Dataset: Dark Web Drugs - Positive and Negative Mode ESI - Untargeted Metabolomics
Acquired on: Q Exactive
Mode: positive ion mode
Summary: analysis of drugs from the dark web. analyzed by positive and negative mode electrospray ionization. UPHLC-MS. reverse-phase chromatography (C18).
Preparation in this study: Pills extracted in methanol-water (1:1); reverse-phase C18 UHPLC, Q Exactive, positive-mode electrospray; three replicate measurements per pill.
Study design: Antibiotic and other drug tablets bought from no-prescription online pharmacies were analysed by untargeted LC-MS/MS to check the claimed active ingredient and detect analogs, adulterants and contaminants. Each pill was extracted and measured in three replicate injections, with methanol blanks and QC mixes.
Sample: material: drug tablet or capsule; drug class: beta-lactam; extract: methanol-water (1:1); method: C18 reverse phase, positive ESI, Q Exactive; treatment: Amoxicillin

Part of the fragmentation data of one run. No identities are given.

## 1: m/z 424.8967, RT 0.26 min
90.9767:1.000
220.9345:0.588
288.9217:0.339

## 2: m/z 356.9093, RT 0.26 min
58.8974:0.065
62.9843:0.059
86.0357:0.070
90.9766:1.000
119.8339:0.058
174.8996:0.068
220.9343:0.633
288.9212:0.278

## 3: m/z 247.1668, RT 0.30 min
60.9950:0.061
84.9598:0.134
86.0945:0.062
86.0995:0.105
124.0869:1.000
230.2043:0.065
232.9271:0.082

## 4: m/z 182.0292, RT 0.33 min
116.9662:0.124
130.9818:0.128
144.9974:0.119
156.9978:0.080
159.0131:1.000

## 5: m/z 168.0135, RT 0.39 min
105.9629:0.053
116.9660:0.105
130.9818:0.465
144.9973:1.000

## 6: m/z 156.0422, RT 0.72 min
52.0511:0.019
65.8986:0.020
72.9373:0.129
73.9379:0.060
74.0966:0.186
90.9480:0.051
113.9637:0.134
114.9656:0.123
115.9632:0.043
130.0636:0.118
131.9739:0.051
132.9747:0.055
141.9696:0.035
156.0420:1.000

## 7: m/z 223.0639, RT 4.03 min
65.0217:0.216
89.9024:0.229
91.0946:0.238
116.8544:0.192
223.0635:1.000

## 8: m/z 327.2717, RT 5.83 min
72.0748:0.040
77.0055:0.123
89.0598:0.044
95.0159:1.000
97.1010:0.051
310.3126:0.125
327.2704:0.244

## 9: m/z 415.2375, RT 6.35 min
119.0855:1.000
313.2054:0.261
331.2142:0.199
408.0039:0.040

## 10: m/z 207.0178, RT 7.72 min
115.9641:1.000
116.9717:0.055
124.0868:0.055
133.9745:0.311
156.9908:0.060
165.9908:0.062
184.0017:0.112

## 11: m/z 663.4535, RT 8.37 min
57.0703:0.222
327.0781:0.302
383.1402:0.427
439.2030:0.604
495.2654:1.000
551.3277:0.477
607.3910:0.191

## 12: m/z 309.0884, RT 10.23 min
90.9767:0.454
186.9930:0.044
220.8841:0.068
227.0355:0.120
228.0198:0.071
229.0149:0.102
268.0616:1.000
309.0875:0.128

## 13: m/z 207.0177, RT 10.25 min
115.9640:1.000
116.9718:0.055
133.9746:0.341
156.9906:0.048
165.9909:0.078
184.0015:0.130

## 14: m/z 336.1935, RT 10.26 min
107.0606:0.027
164.9476:0.033
172.0876:0.026
200.8831:0.021
213.1130:0.056
218.8675:0.020
228.8768:0.029
230.1402:0.048
232.8718:0.022
246.8878:0.061
254.1397:0.043
262.8835:0.024
271.8702:0.045
272.8664:0.142
289.8797:0.055
290.8769:0.148
308.9005:0.024
336.1929:1.000
